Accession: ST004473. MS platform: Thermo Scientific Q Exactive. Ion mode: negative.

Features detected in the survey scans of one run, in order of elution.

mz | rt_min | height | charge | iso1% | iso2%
325.094 | 2.43 | 2.5e5 | - | - | -
295.192 | 2.43 | 1.1e6 | - | - | -
923.505 | 2.43 | 7.1e5 | 1 | 48 | -
352.125 | 2.43 | 4.5e5 | - | - | -
279.124 | 2.43 | 4.2e5 | - | - | -
295.082 | 2.43 | 3.1e5 | - | - | -
230.122 | 2.43 | 2.8e5 | - | - | -
257.176 | 2.44 | 1.3e6 | - | - | -
387.098 | 2.44 | 4.5e5 | - | - | -
399.312 | 2.45 | 1.3e6 | 1 | 25 | -
149.010 | 2.45 | 1.2e6 | - | - | -
213.041 | 2.45 | 4.8e5 | - | - | -
443.248 | 2.45 | 4.6e5 | - | - | -
215.129 | 2.45 | 4.2e5 | - | - | -
343.169 | 2.45 | 4.0e5 | - | - | -
453.359 | 2.45 | 3.0e5 | - | - | -
258.143 | 2.45 | 5.8e5 | - | - | -
317.197 | 2.45 | 3.6e5 | - | - | -
302.169 | 2.45 | 3.1e5 | - | - | -
404.229 | 2.45 | 3.1e5 | - | - | -
285.244 | 2.46 | 5.9e5 | - | - | -
336.130 | 2.46 | 5.0e5 | - | - | -
112.986 | 2.46 | 4.5e5 | - | - | -
265.181 | 2.46 | 4.3e5 | - | - | -
340.221 | 2.46 | 3.6e5 | - | - | -
396.348 | 2.46 | 2.9e5 | - | - | -
329.233 | 2.46 | 1.7e6 | - | - | -
315.075 | 2.46 | 1.3e6 | - | - | -
253.181 | 2.46 | 1.3e6 | - | - | -
231.124 | 2.46 | 1.2e6 | - | - | -
297.047 | 2.46 | 8.1e5 | - | - | -
353.233 | 2.46 | 7.5e5 | - | - | -
217.072 | 2.46 | 6.5e5 | - | - | -
208.062 | 2.46 | 5.7e5 | - | - | -
309.207 | 2.46 | 4.8e5 | - | - | -
342.200 | 2.46 | 3.4e5 | - | - | -
91.022 | 2.47 | 1.2e6 | - | - | -
303.182 | 2.47 | 3.6e5 | - | - | -
87.045 | 2.47 | 3.5e5 | - | - | -
351.182 | 2.47 | 3.3e5 | - | - | -
221.155 | 2.47 | 6.7e5 | - | - | -
511.328 | 2.47 | 4.7e5 | - | - | -
138.020 | 2.48 | 1.6e6 | - | - | -
383.317 | 2.48 | 1.4e6 | - | - | -
613.506 | 2.48 | 8.5e5 | - | - | -
497.385 | 2.48 | 7.1e5 | - | - | -
539.395 | 2.48 | 7.0e5 | - | - | -
483.333 | 2.48 | 7.0e5 | - | - | -
203.056 | 2.48 | 5.9e5 | - | - | -
142.917 | 2.48 | 4.3e5 | - | - | -
361.239 | 2.48 | 4.3e5 | - | - | -
300.190 | 2.48 | 4.1e5 | - | - | -
330.237 | 2.48 | 3.9e5 | - | - | -
455.338 | 2.48 | 1.4e6 | 1 | 39 | -
209.155 | 2.48 | 1.2e6 | - | - | -
339.218 | 2.48 | 1.2e6 | - | - | -
417.643 | 2.48 | 7.3e5 | - | - | -
453.213 | 2.48 | 4.8e5 | - | - | -
373.046 | 2.48 | 4.7e5 | - | - | -
443.338 | 2.48 | 4.2e5 | - | - | -
661.542 | 2.48 | 3.6e5 | - | - | -
529.447 | 2.49 | 6.8e5 | - | - | -
513.343 | 2.49 | 5.6e5 | - | - | -
480.378 | 2.49 | 5.1e5 | - | - | -
169.123 | 2.49 | 4.4e5 | - | - | -
525.343 | 2.49 | 4.2e5 | - | - | -
389.055 | 2.49 | 1.3e6 | - | - | -
417.060 | 2.49 | 1.2e6 | - | - | -
133.992 | 2.49 | 7.0e5 | - | - | -
389.579 | 2.49 | 6.5e5 | - | - | -
215.056 | 2.50 | 1.3e6 | - | - | -
418.596 | 2.50 | 9.0e5 | - | - | -
323.186 | 2.50 | 8.8e5 | - | - | -
179.038 | 2.50 | 7.9e5 | - | - | -
212.137 | 2.50 | 5.6e5 | - | - | -
479.374 | 2.50 | 1.4e6 | - | - | -
441.286 | 2.50 | 1.4e6 | - | - | -
427.306 | 2.50 | 1.1e6 | - | - | -
455.302 | 2.50 | 1.1e6 | - | - | -
136.991 | 2.50 | 9.8e5 | - | - | -
471.333 | 2.50 | 8.5e5 | - | - | -
485.312 | 2.50 | 8.3e5 | - | - | -
313.093 | 2.50 | 6.5e5 | - | - | -
211.098 | 2.50 | 5.6e5 | - | - | -
328.222 | 2.50 | 4.3e5 | - | - | -
82.954 | 2.51 | 1.4e6 | - | - | -
457.317 | 2.51 | 7.3e5 | - | - | -
225.150 | 2.51 | 6.8e5 | - | - | -
369.228 | 2.51 | 1.4e6 | - | - | -
385.260 | 2.51 | 1.4e6 | - | - | -
397.260 | 2.51 | 1.2e6 | - | - | -
301.093 | 2.51 | 1.0e6 | - | - | -
446.356 | 2.51 | 9.5e5 | - | - | -
267.160 | 2.51 | 7.3e5 | - | - | -
370.305 | 2.51 | 7.3e5 | - | - | -
559.312 | 2.51 | 6.0e5 | - | - | -
541.338 | 2.51 | 4.9e5 | - | - | -
531.274 | 2.52 | 1.5e6 | - | - | -
399.275 | 2.52 | 1.4e6 | - | - | -
469.317 | 2.52 | 1.2e6 | - | - | -
